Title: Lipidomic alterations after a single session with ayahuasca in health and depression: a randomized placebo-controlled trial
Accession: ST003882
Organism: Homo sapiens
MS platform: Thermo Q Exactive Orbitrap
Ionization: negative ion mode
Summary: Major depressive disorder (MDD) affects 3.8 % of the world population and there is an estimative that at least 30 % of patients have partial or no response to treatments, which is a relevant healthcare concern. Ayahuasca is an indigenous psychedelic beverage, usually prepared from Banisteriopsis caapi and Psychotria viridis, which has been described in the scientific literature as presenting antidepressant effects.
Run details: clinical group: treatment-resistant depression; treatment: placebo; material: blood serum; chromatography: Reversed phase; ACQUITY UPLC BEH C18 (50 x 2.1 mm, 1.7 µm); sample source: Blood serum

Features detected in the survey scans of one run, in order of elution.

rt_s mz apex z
630 234.9215 7.6e5 -
630 311.9017 5.0e5 -
631 523.3311 8.7e6 1
631 477.3256 3.9e6 1
631 300.0094 1.2e6 1
631 232.9789 8.6e5 -
631 336.9642 6.5e5 -
631 489.2478 5.9e5 -
631 490.8732 5.6e5 -
631 535.3861 5.5e5 -
631 360.9767 5.1e5 -
631 537.3469 1.2e8 1
631 441.2630 1.7e7 1
631 540.3214 1.6e7 1
631 513.3023 1.2e7 1
631 591.3181 2.5e6 1
631 519.2402 1.5e6 -
631 543.2846 1.4e6 1
631 660.3459 8.8e5 1
631 381.3737 8.8e5 -
631 633.3271 8.7e5 -
631 392.9054 5.9e5 -
632 405.2860 3.1e6 1
632 208.9346 2.0e6 -
632 470.2796 1.1e6 -
632 330.8927 7.3e5 -
632 547.3124 5.9e5 -
632 453.2888 5.9e5 -
632 561.2873 5.7e5 1
632 635.3244 4.8e5 -
632 375.8942 4.4e5 -
633 352.9291 2.4e6 -
633 468.3086 1.6e6 -
633 292.9460 7.6e5 -
633 137.0275 6.8e5 -
633 358.9458 5.9e5 -
633 474.8536 5.7e5 -
633 476.9841 5.5e5 -
633 291.0076 4.8e5 -
633 254.9487 2.1e6 -
633 219.0069 1.2e6 -
633 868.6077 1.1e6 -
634 444.2623 1.7e6 -
634 390.3125 1.4e6 -
634 434.8612 8.3e5 -
634 543.2299 6.0e5 -
634 621.2080 5.0e5 -
634 568.3528 4.8e5 -
635 396.9308 1.3e6 -
635 400.9985 7.9e5 -
635 315.9274 4.5e5 -
636 142.0202 2.7e6 -
636 519.2790 2.4e6 -
636 238.9895 6.4e5 -
636 551.3628 5.0e5 -
636 412.8953 8.1e5 -
636 318.9954 6.9e5 -
637 747.3307 1.4e6 -
638 396.8764 4.6e5 -
638 215.0050 2.7e6 -
638 565.3780 2.4e6 -
638 665.3171 2.0e6 -
638 382.0125 7.3e5 -
638 611.3652 5.7e5 -
639 690.3379 3.1e6 1
639 605.4796 2.6e6 1
639 284.9905 1.3e6 -
639 270.9260 1.1e6 -
639 336.9097 8.0e5 -
639 451.4519 7.2e5 -
639 465.4674 7.0e5 1
639 521.2370 6.3e5 -
639 581.4344 5.3e5 -
640 254.9610 1.6e6 -
640 748.3322 8.0e5 1
640 687.3638 9.0e6 1
640 627.3421 3.3e6 1
640 663.3194 3.2e6 1
640 666.3181 8.9e5 -
640 673.3484 7.7e5 1
640 723.2859 6.3e5 1
641 236.9922 2.8e6 -
641 741.3348 1.1e6 1
641 250.9815 7.3e5 -
641 141.0112 4.9e5 -
641 711.3035 4.8e5 -
642 374.9921 4.5e6 -
642 352.9484 5.8e5 -
643 633.6190 1.3e6 1
643 137.0275 9.0e5 -
643 394.9802 5.0e5 -
643 538.9985 8.1e5 -
644 305.0232 2.7e6 1
644 566.3803 1.0e6 -
644 375.9956 5.8e5 -
645 136.9911 9.8e5 -
645 395.3893 8.0e5 1
645 837.3263 5.8e5 -
646 456.9954 2.1e6 -
646 274.9717 1.4e6 -
